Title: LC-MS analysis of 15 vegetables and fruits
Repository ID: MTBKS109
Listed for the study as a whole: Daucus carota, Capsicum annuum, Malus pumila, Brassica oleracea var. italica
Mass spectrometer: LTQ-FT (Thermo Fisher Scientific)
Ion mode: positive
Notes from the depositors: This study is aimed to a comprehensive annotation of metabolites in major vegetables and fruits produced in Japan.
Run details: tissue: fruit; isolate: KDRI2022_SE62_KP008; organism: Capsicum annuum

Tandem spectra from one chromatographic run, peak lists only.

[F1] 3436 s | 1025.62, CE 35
{"masses": [317.19, 325.58, 363.41, 575.50, 711.48, 793.93, 863.08, 881.51, 1007.81, 1025.81],
 "heights": [729, 270, 357, 1000, 718, 818, 801, 227, 418, 456]}

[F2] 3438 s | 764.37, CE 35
{"masses": [265.31, 343.29, 352.12, 371.19, 454.21, 507.39, 523.37, 543.41, 547.96, 584.31, 590.25, 599.61, 601.66, 635.52, 679.66, 727.60, 745.61, 746.38],
 "heights": [553, 276, 476, 434, 187, 591, 652, 121, 211, 286, 276, 521, 283, 554, 122, 211, 519, 1000]}

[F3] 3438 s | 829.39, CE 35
{"masses": [250.09, 264.91, 293.11, 309.10, 310.27, 338.16, 355.08, 356.19, 429.16, 439.40, 446.17, 457.16, 474.19, 483.31, 619.23, 723.46, 767.49, 811.32],
 "heights": [1000, 57, 290, 42, 99, 161, 34, 487, 32, 40, 30, 42, 569, 40, 67, 951, 32, 274]}

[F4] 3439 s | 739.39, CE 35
{"masses": [225.21, 240.08, 368.28, 379.47, 383.32, 413.54, 453.38, 454.66, 468.09, 521.38, 558.31, 577.39, 609.86, 619.22, 625.66, 666.39, 685.99, 721.23],
 "heights": [501, 351, 516, 349, 331, 607, 420, 344, 409, 482, 899, 960, 562, 385, 484, 668, 617, 1000]}

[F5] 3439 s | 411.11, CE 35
{"masses": [201.18, 228.08, 228.91, 231.09, 263.18, 269.11, 283.01, 295.20, 297.17, 333.43, 349.41, 350.48, 365.43, 366.25, 375.48, 383.26, 392.38, 393.29],
 "heights": [54, 73, 57, 117, 78, 83, 101, 77, 117, 50, 67, 72, 190, 65, 109, 85, 232, 1000]}

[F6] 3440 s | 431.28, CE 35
{"masses": [147.12, 159.06, 175.19, 187.20, 189.18, 199.00, 225.35, 227.02, 257.15, 267.11, 283.26, 285.12, 295.18, 349.35, 351.12, 369.25, 377.34, 413.28],
 "heights": [141, 234, 204, 156, 347, 198, 161, 443, 433, 353, 146, 950, 177, 159, 154, 136, 236, 1000]}

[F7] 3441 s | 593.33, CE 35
{"masses": [258.16, 281.99, 293.52, 309.64, 316.22, 339.94, 351.17, 378.24, 384.78, 403.73, 414.79, 432.21, 433.51, 463.04, 524.24, 540.66, 550.01, 576.57],
 "heights": [117, 210, 147, 188, 79, 225, 490, 235, 225, 725, 264, 224, 1000, 215, 227, 357, 275, 282]}

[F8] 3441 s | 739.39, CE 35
{"masses": [283.29, 292.21, 311.45, 356.65, 363.27, 430.24, 430.94, 453.23, 477.50, 503.18, 558.16, 577.34, 607.54, 667.28, 693.38, 702.55, 720.46, 721.39],
 "heights": [356, 392, 455, 278, 467, 388, 616, 336, 498, 399, 466, 271, 232, 529, 257, 273, 1000, 946]}

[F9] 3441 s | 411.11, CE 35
{"masses": [144.92, 198.98, 207.40, 223.41, 228.04, 241.28, 247.03, 265.22, 281.20, 297.26, 305.23, 319.26, 323.35, 353.36, 367.39, 374.53, 392.60, 393.35],
 "heights": [154, 263, 242, 123, 117, 153, 128, 139, 473, 666, 115, 168, 115, 193, 187, 162, 692, 1000]}

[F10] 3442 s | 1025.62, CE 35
{"masses": [377.15, 413.30, 415.42, 427.40, 429.33, 447.45, 559.58, 571.40, 575.34, 663.31, 681.49, 699.47, 739.39, 809.48, 845.47, 863.68, 879.58, 1007.47],
 "heights": [263, 547, 291, 256, 375, 332, 285, 355, 439, 330, 393, 1000, 331, 288, 521, 551, 594, 806]}

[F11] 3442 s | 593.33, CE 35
{"masses": [207.03, 215.24, 229.21, 233.12, 241.43, 265.23, 289.50, 395.27, 403.74, 413.25, 477.29, 489.48, 503.20, 531.28, 537.15, 564.23, 578.16, 593.04],
 "heights": [182, 260, 184, 243, 194, 1000, 172, 590, 314, 281, 594, 239, 231, 231, 373, 477, 374, 218]}

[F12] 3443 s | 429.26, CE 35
{"masses": [159.01, 161.01, 173.10, 184.96, 187.11, 199.10, 201.07, 209.07, 213.13, 227.21, 241.06, 255.17, 265.14, 281.20, 283.21, 299.29, 393.29, 411.20],
 "heights": [115, 120, 102, 78, 69, 88, 92, 74, 90, 200, 80, 413, 233, 70, 1000, 71, 126, 290]}

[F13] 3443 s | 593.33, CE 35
{"masses": [263.25, 271.46, 283.83, 300.41, 339.42, 480.78, 558.73, 566.99],
 "heights": [765, 1000, 480, 418, 980, 816, 302, 515]}

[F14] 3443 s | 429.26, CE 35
{"masses": [149.09, 163.15, 173.12, 179.09, 187.11, 189.02, 215.04, 238.40, 257.36, 264.53, 281.02, 282.16, 283.04, 285.17, 349.46, 369.11, 395.38, 413.08],
 "heights": [203, 518, 323, 244, 223, 374, 186, 204, 358, 168, 154, 261, 333, 583, 167, 355, 845, 1000]}

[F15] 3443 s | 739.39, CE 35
{"masses": [225.17, 277.22, 284.28, 321.33, 335.08, 347.47, 356.29, 411.32, 413.37, 415.28, 428.21, 526.70, 539.41, 559.40, 577.36, 593.32, 669.62, 702.63],
 "heights": [135, 163, 268, 401, 463, 418, 432, 178, 238, 149, 462, 388, 401, 672, 592, 253, 462, 1000]}

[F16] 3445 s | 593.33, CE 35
{"masses": [184.96, 214.09, 227.59, 229.23, 233.22, 265.28, 307.37, 312.65, 325.16, 342.25, 391.13, 411.18, 429.44, 456.28, 489.50, 508.88, 565.30, 575.19],
 "heights": [312, 615, 304, 651, 712, 193, 675, 262, 289, 265, 433, 181, 738, 278, 302, 301, 301, 1000]}

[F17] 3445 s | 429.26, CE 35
{"masses": [145.07, 159.05, 161.06, 173.13, 185.09, 187.02, 199.08, 201.10, 213.01, 223.09, 227.09, 253.14, 255.11, 265.16, 281.11, 283.15, 393.32, 411.20],
 "heights": [58, 111, 120, 133, 73, 84, 81, 103, 82, 55, 158, 66, 429, 180, 65, 1000, 147, 260]}

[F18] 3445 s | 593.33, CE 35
{"masses": [230.22, 247.05, 267.09, 286.25, 290.33, 294.29, 295.00, 318.28, 326.48, 350.30, 435.24, 514.22],
 "heights": [324, 374, 1000, 839, 451, 300, 224, 603, 583, 350, 388, 650]}

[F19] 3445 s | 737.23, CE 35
{"masses": [237.24, 249.25, 283.48, 325.43, 331.27, 347.13, 392.89, 411.44, 413.28, 423.31, 439.17, 496.76, 575.46, 631.55, 657.32, 692.54, 700.79, 718.66],
 "heights": [190, 123, 114, 193, 325, 234, 1000, 126, 525, 411, 128, 166, 139, 172, 154, 152, 120, 226]}

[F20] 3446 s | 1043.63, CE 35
{"masses": [500.30, 509.61, 552.65, 590.52, 684.67, 685.41, 717.54, 718.41, 719.40, 774.30, 809.88, 846.60, 864.16, 864.84, 880.39, 898.28, 1000.41, 1026.51],
 "heights": [357, 370, 416, 282, 271, 281, 471, 857, 319, 567, 312, 287, 929, 524, 488, 375, 1000, 744]}

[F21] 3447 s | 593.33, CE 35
{"masses": [176.86, 269.06, 277.49, 285.08, 287.07, 339.11, 359.22, 376.87, 393.52, 412.05, 429.33, 431.59, 447.28, 465.73, 491.46, 499.49, 533.47, 575.48],
 "heights": [310, 643, 620, 328, 568, 379, 584, 688, 741, 430, 568, 593, 465, 584, 758, 1000, 447, 761]}

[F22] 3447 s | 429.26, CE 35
{"masses": [145.05, 158.95, 161.00, 173.05, 187.14, 199.10, 209.15, 213.17, 227.12, 241.17, 253.25, 255.20, 265.24, 281.15, 283.20, 299.22, 393.32, 411.20],
 "heights": [67, 131, 89, 142, 93, 106, 73, 87, 140, 72, 74, 497, 238, 67, 1000, 82, 138, 269]}

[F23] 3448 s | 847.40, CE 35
{"masses": [291.02, 293.06, 300.17, 374.18, 413.26, 474.18, 483.31, 519.24, 560.31, 602.25, 619.21, 628.37, 637.09, 723.39, 734.33, 741.28, 811.37, 829.36],
 "heights": [184, 97, 236, 74, 440, 176, 115, 74, 106, 112, 273, 97, 198, 198, 607, 1000, 482, 290]}

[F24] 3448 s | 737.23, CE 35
{"masses": [241.16, 322.25, 373.15, 470.44, 481.59, 488.41, 495.61, 504.20, 511.68, 535.19, 557.32, 575.16, 590.48, 682.49, 701.47, 718.50, 719.61, 737.50],
 "heights": [395, 457, 372, 777, 469, 366, 457, 534, 457, 631, 615, 1000, 416, 381, 603, 674, 383, 354]}

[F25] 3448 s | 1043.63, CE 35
{"masses": [417.68, 516.47, 614.20, 616.59, 699.58, 717.36, 718.67, 720.41, 760.53, 846.47, 864.04, 864.74, 880.85, 882.40, 898.27, 1008.57, 1025.86, 1026.57],
 "heights": [143, 149, 151, 327, 151, 221, 567, 158, 159, 214, 705, 1000, 171, 247, 910, 230, 254, 452]}

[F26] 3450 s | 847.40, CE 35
{"masses": [291.09, 293.16, 300.09, 413.24, 474.32, 483.22, 501.19, 519.07, 560.15, 602.26, 619.23, 628.33, 637.22, 723.41, 734.35, 741.28, 811.32, 829.32],
 "heights": [194, 108, 202, 472, 124, 64, 64, 97, 99, 135, 234, 77, 182, 183, 557, 1000, 482, 274]}

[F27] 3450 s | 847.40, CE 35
{"masses": [291.09, 300.23, 413.21, 474.25, 519.11, 602.19, 619.25, 620.29, 637.17, 723.33, 734.30, 735.37, 741.31, 742.38, 811.40, 812.40, 829.33, 830.29],
 "heights": [258, 255, 476, 112, 92, 145, 242, 109, 242, 189, 453, 201, 1000, 355, 361, 229, 304, 100]}

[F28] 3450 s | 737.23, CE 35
{"masses": [241.01, 277.27, 281.38, 338.20, 365.26, 411.21, 413.31, 470.33, 489.44, 590.31, 591.56, 630.20, 665.07, 690.07, 692.19, 704.10, 718.49, 719.61],
 "heights": [403, 415, 478, 603, 480, 203, 709, 222, 337, 195, 363, 584, 558, 283, 354, 367, 1000, 230]}

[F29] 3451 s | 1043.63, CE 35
{"masses": [385.42, 445.85, 455.67, 476.42, 529.48, 621.75, 664.14, 700.53, 718.40, 846.57, 863.61, 864.51, 880.39, 882.66, 898.12, 1000.48, 1026.34, 1027.28],
 "heights": [87, 134, 113, 120, 147, 128, 132, 348, 551, 209, 204, 376, 175, 485, 476, 163, 1000, 146]}

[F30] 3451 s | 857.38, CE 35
{"masses": [254.92, 281.19, 283.19, 287.32, 301.23, 429.23, 513.15, 554.32, 555.31, 573.45, 591.31, 677.26, 693.48, 694.55, 695.25, 812.48, 821.00, 839.10],
 "heights": [183, 156, 247, 186, 485, 997, 286, 309, 185, 181, 266, 233, 168, 244, 470, 213, 378, 1000]}

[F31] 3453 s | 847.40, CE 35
{"masses": [291.17, 293.11, 300.18, 374.18, 413.14, 474.10, 483.37, 501.27, 560.33, 602.17, 619.21, 628.32, 637.24, 723.41, 734.30, 741.31, 811.38, 829.25],
 "heights": [160, 74, 254, 60, 459, 134, 109, 59, 89, 185, 198, 91, 151, 221, 477, 1000, 422, 282]}

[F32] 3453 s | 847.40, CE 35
{"masses": [291.05, 293.07, 300.11, 413.17, 414.19, 474.16, 519.12, 602.14, 619.27, 637.18, 723.29, 734.27, 735.29, 741.27, 742.37, 811.40, 812.34, 829.32],
 "heights": [166, 122, 259, 487, 121, 148, 120, 168, 254, 217, 214, 435, 206, 1000, 445, 415, 250, 258]}

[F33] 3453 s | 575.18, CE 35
{"masses": [187.01, 255.29, 269.20, 283.14, 285.43, 339.19, 351.22, 357.33, 373.37, 393.32, 395.13, 410.66, 429.08, 469.07, 538.21, 539.34, 556.09, 557.23],
 "heights": [186, 177, 171, 190, 245, 198, 205, 223, 215, 368, 248, 438, 1000, 205, 170, 469, 297, 611]}

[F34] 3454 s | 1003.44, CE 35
{"masses": [295.53, 303.26, 319.23, 355.12, 365.52, 385.01, 413.22, 431.69, 469.24, 573.65, 629.75, 787.50, 805.05, 823.31, 838.22, 839.36, 943.92, 985.49],
 "heights": [296, 248, 224, 520, 423, 387, 533, 248, 222, 502, 281, 526, 188, 224, 241, 233, 186, 1000]}

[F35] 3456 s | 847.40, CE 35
{"masses": [291.14, 300.17, 413.19, 414.16, 474.22, 519.09, 602.14, 619.23, 637.16, 723.39, 734.27, 735.33, 741.29, 742.29, 811.36, 812.41, 829.31, 830.40],
 "heights": [214, 264, 556, 140, 156, 124, 137, 301, 238, 198, 474, 221, 1000, 438, 495, 213, 311, 114]}

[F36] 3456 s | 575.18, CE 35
{"masses": [185.09, 212.94, 251.69, 265.01, 271.21, 283.10, 285.04, 295.37, 307.23, 337.22, 357.28, 393.29, 401.38, 411.20, 413.41, 423.43, 429.26, 557.33],
 "heights": [163, 224, 170, 167, 162, 280, 149, 148, 295, 245, 156, 524, 175, 455, 310, 146, 844, 1000]}

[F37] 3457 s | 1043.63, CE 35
{"masses": [331.26, 335.60, 430.57, 446.39, 477.29, 485.40, 525.52, 615.23, 699.70, 717.45, 740.41, 845.58, 862.85, 863.57, 879.51, 897.81, 973.22, 1025.51],
 "heights": [273, 201, 179, 175, 228, 224, 181, 449, 341, 650, 318, 525, 174, 219, 1000, 348, 221, 714]}

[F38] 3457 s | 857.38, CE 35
{"masses": [265.20, 281.22, 283.18, 409.35, 411.25, 429.19, 493.08, 549.31, 554.25, 591.37, 606.09, 645.26, 659.19, 677.40, 694.34, 695.31, 711.39, 839.24],
 "heights": [334, 626, 346, 319, 665, 640, 358, 273, 352, 693, 335, 311, 320, 467, 270, 776, 497, 1000]}

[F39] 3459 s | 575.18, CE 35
{"masses": [213.31, 257.10, 265.31, 283.24, 307.22, 309.26, 341.59, 353.10, 365.37, 367.24, 373.30, 393.31, 411.31, 429.34, 483.12, 539.21, 556.40, 557.23],
 "heights": [306, 249, 349, 564, 440, 254, 252, 451, 283, 408, 282, 362, 604, 750, 276, 327, 429, 1000]}

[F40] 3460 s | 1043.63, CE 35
{"masses": [442.95, 474.62, 554.75, 581.45, 615.20, 779.43, 806.42, 896.96, 999.64, 1025.40],
 "heights": [1000, 589, 205, 847, 852, 693, 517, 538, 954, 770]}

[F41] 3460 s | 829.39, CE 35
{"masses": [250.20, 264.41, 265.14, 282.14, 293.18, 310.30, 338.21, 355.13, 356.19, 429.26, 457.06, 474.22, 501.05, 688.78, 723.48, 811.32],
 "heights": [1000, 22, 40, 36, 369, 128, 117, 36, 368, 53, 57, 587, 28, 33, 815, 326]}

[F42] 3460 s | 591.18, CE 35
{"masses": [173.20, 223.01, 228.23, 255.21, 263.17, 283.17, 328.21, 354.04, 411.20, 427.16, 433.10, 440.22, 447.07, 461.44, 484.59, 555.16, 572.42, 573.31],
 "heights": [197, 248, 449, 332, 197, 828, 311, 196, 787, 988, 282, 766, 352, 218, 767, 249, 684, 1000]}

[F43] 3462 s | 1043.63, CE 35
{"masses": [1026.50, 1043.74],
 "heights": [1000, 384]}

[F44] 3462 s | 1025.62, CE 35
{"masses": [746.55, 758.64, 781.92, 845.85, 1025.95],
 "heights": [1000, 293, 781, 347, 643]}

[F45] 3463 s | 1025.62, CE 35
{"masses": [636.82, 729.85, 864.41, 951.96, 1025.97],
 "heights": [1000, 192, 794, 841, 383]}

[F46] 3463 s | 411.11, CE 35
{"masses": [132.98, 158.73, 160.88, 172.94, 248.95, 281.34, 297.15, 320.95, 323.18, 327.57, 333.53, 349.14, 364.28, 365.39, 369.46, 375.17, 392.37, 393.31],
 "heights": [75, 67, 126, 68, 89, 72, 81, 63, 89, 84, 67, 92, 149, 109, 64, 234, 439, 1000]}

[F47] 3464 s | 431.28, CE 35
{"masses": [163.07, 170.90, 189.16, 201.20, 227.15, 229.19, 255.08, 257.18, 267.23, 283.21, 285.27, 339.42, 351.17, 369.18, 377.33, 395.18, 412.71, 413.37],
 "heights": [153, 181, 237, 182, 137, 185, 146, 460, 321, 189, 769, 137, 142, 252, 227, 597, 199, 1000]}

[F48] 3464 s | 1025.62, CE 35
{"masses": [555.15, 625.39, 717.72, 845.57, 863.31, 938.89],
 "heights": [1000, 610, 504, 708, 339, 314]}

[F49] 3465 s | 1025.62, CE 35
{"masses": [319.17, 347.21, 399.03, 578.50, 579.47, 700.76, 778.42, 918.93, 942.22],
 "heights": [406, 347, 841, 552, 493, 1000, 729, 639, 467]}

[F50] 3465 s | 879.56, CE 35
{"masses": [317.47, 331.08, 347.16, 409.65, 413.34, 519.60, 575.44, 591.36, 607.35, 611.41, 670.67, 699.44, 717.81, 767.93, 825.20, 861.43, 862.16, 879.58],
 "heights": [317, 230, 216, 191, 199, 201, 310, 224, 257, 202, 232, 465, 212, 260, 397, 1000, 247, 216]}

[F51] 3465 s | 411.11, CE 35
{"masses": [206.96, 213.07, 225.00, 241.26, 281.22, 283.17, 300.89, 313.29, 321.37, 325.60, 351.32, 353.59, 367.25, 374.52, 375.33, 379.24, 392.39, 393.30],
 "heights": [61, 64, 52, 59, 113, 59, 52, 132, 70, 53, 85, 79, 64, 59, 61, 58, 405, 1000]}

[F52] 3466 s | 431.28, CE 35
{"masses": [148.97, 173.13, 187.14, 189.14, 229.26, 255.28, 257.02, 265.12, 267.11, 283.20, 285.23, 301.09, 339.26, 351.33, 369.23, 377.13, 395.24, 413.29],
 "heights": [96, 108, 83, 180, 142, 98, 244, 137, 232, 207, 559, 88, 83, 83, 161, 147, 596, 1000]}

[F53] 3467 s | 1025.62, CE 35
{"masses": [303.56, 375.28, 396.94, 515.21, 559.18, 845.43],
 "heights": [283, 1000, 312, 425, 972, 804]}

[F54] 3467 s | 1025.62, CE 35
{"masses": [481.36, 492.12, 572.32, 574.39, 576.26, 579.66, 710.61, 718.59, 876.72, 880.56, 925.03, 967.07, 1008.42, 1014.44, 1025.64],
 "heights": [112, 339, 258, 776, 318, 271, 471, 208, 379, 517, 1000, 344, 174, 960, 168]}

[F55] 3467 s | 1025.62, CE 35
{"masses": [745.74, 991.43, 993.94],
 "heights": [234, 394, 1000]}

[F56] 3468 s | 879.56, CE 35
{"masses": [285.40, 397.45, 413.28, 459.58, 539.44, 551.38, 571.30, 575.36, 591.34, 637.59, 663.59, 699.49, 701.58, 717.48, 773.58, 825.42, 843.50, 861.46],
 "heights": [200, 146, 536, 173, 140, 177, 258, 689, 132, 189, 191, 781, 126, 771, 125, 188, 142, 1000]}

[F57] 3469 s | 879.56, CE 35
{"masses": [267.21, 278.97, 285.27, 305.28, 377.34, 413.39, 553.54, 571.46, 575.40, 591.37, 681.42, 699.49, 715.34, 717.36, 733.37, 743.53, 860.94, 861.59],
 "heights": [170, 92, 98, 107, 111, 386, 90, 138, 504, 89, 361, 1000, 132, 790, 228, 88, 119, 515]}

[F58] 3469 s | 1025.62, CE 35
{"masses": [413.32, 433.48, 554.22, 570.64, 575.51, 775.76, 845.55, 938.97],
 "heights": [539, 1000, 691, 331, 691, 840, 838, 479]}

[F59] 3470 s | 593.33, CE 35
{"masses": [205.20, 223.32, 267.23, 281.14, 283.20, 285.36, 309.51, 310.80, 343.44, 384.96, 395.28, 406.19, 413.39, 425.66, 447.51, 546.89, 574.61, 575.45],
 "heights": [212, 256, 359, 216, 225, 299, 479, 284, 362, 164, 183, 177, 224, 280, 400, 237, 416, 1000]}

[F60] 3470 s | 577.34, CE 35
{"masses": [172.74, 198.73, 227.11, 257.22, 267.10, 281.18, 283.05, 338.97, 351.19, 367.16, 395.39, 412.58, 413.33, 431.18, 523.32, 541.32, 558.78, 559.41],
 "heights": [176, 143, 157, 256, 209, 218, 150, 158, 192, 206, 477, 151, 589, 707, 235, 895, 628, 1000]}

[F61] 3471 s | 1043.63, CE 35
{"masses": [452.14, 557.52, 589.33, 681.39, 717.70, 718.81, 735.56, 826.66, 846.48, 880.52, 881.51, 897.38, 916.20],
 "heights": [166, 265, 746, 67, 188, 75, 114, 181, 292, 647, 1000, 603, 246]}

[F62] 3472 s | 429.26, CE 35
{"masses": [145.01, 147.23, 159.08, 161.08, 173.05, 199.14, 213.13, 215.19, 225.17, 227.24, 253.25, 255.21, 265.22, 281.22, 283.10, 367.28, 393.31, 411.19],
 "heights": [107, 92, 96, 133, 135, 102, 102, 92, 91, 161, 117, 372, 207, 127, 1000, 97, 131, 448]}

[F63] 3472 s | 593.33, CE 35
{"masses": [183.13, 225.12, 239.27, 255.30, 279.07, 297.24, 309.31, 329.34, 346.59, 349.36, 357.08, 383.39, 409.61, 411.47, 413.12, 504.72, 505.72, 575.53],
 "heights": [310, 676, 348, 338, 412, 451, 1000, 389, 298, 506, 443, 389, 311, 415, 919, 298, 285, 688]}

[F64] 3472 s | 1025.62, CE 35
{"masses": [335.32, 457.75, 525.31, 541.46, 576.49, 699.82, 701.62, 719.51, 722.57, 810.66, 862.67, 865.54, 880.86, 945.22],
 "heights": [217, 846, 507, 198, 201, 691, 453, 308, 907, 290, 1000, 689, 638, 452]}

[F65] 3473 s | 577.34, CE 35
{"masses": [223.18, 237.47, 255.18, 269.36, 283.35, 285.23, 289.29, 295.14, 334.12, 377.07, 384.00, 395.40, 400.10, 412.21, 431.25, 447.46, 540.95, 559.34],
 "heights": [352, 182, 218, 263, 219, 239, 245, 207, 190, 188, 195, 715, 184, 328, 907, 227, 278, 1000]}

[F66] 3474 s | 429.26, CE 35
{"masses": [144.96, 158.91, 161.01, 173.07, 187.08, 199.14, 201.19, 213.15, 227.18, 241.03, 253.23, 255.16, 265.25, 281.23, 283.21, 299.25, 393.30, 411.25],
 "heights": [65, 103, 109, 134, 104, 85, 107, 86, 170, 86, 99, 512, 118, 75, 1000, 77, 140, 313]}

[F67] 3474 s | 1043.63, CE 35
{"masses": [340.33, 408.96, 498.57, 514.58, 548.46, 590.64, 700.63, 717.86, 718.62, 736.49, 745.87, 810.69, 864.72, 895.94, 898.32, 1008.82, 1026.68, 1030.07],
 "heights": [386, 443, 425, 353, 529, 625, 476, 468, 748, 935, 546, 400, 571, 809, 1000, 369, 670, 487]}

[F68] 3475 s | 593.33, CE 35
{"masses": [177.02, 199.33, 218.99, 221.05, 253.13, 309.12, 389.21, 411.35, 413.21, 429.14, 447.42, 479.51, 507.17, 513.45, 537.66, 575.23, 576.39, 593.07],
 "heights": [402, 236, 311, 479, 494, 277, 309, 529, 324, 953, 1000, 450, 417, 912, 549, 523, 562, 604]}

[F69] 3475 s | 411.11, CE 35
{"masses": [196.94, 223.03, 295.21, 297.23, 299.29, 308.87, 313.37, 319.08, 323.25, 325.46, 339.36, 347.29, 365.12, 367.21, 375.20, 383.38, 392.47, 393.26],
 "heights": [106, 96, 165, 78, 80, 103, 105, 137, 96, 84, 80, 106, 113, 80, 108, 84, 564, 1000]}

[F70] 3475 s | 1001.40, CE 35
{"masses": [621.31],
 "heights": [1000]}

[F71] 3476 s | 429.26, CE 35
{"masses": [159.05, 161.05, 173.13, 187.16, 199.00, 201.14, 209.11, 213.07, 227.10, 253.22, 255.12, 265.24, 281.23, 283.08, 299.27, 367.26, 393.34, 411.15],
 "heights": [130, 97, 99, 88, 100, 96, 66, 65, 197, 74, 393, 179, 98, 1000, 66, 64, 140, 258]}

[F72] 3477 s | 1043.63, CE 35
{"masses": [379.37, 452.29, 470.56, 522.41, 602.26, 618.68, 627.87, 648.93, 657.25, 718.23, 718.85, 739.63, 796.57, 836.49, 880.68, 882.59, 1000.36, 1026.42],
 "heights": [289, 264, 248, 255, 357, 207, 202, 217, 425, 659, 226, 341, 238, 368, 217, 562, 331, 1000]}

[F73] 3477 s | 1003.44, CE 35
{"masses": [591.44, 621.53, 673.32],
 "heights": [1000, 609, 642]}

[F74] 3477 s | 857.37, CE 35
{"masses": [283.26, 301.22, 373.13, 385.19, 391.29, 399.20, 409.29, 411.37, 429.32, 531.36, 537.23, 555.24, 623.00, 659.29, 677.22, 693.25, 695.29, 839.32],
 "heights": [241, 160, 182, 164, 256, 191, 167, 217, 808, 175, 181, 444, 154, 227, 294, 205, 278, 1000]}
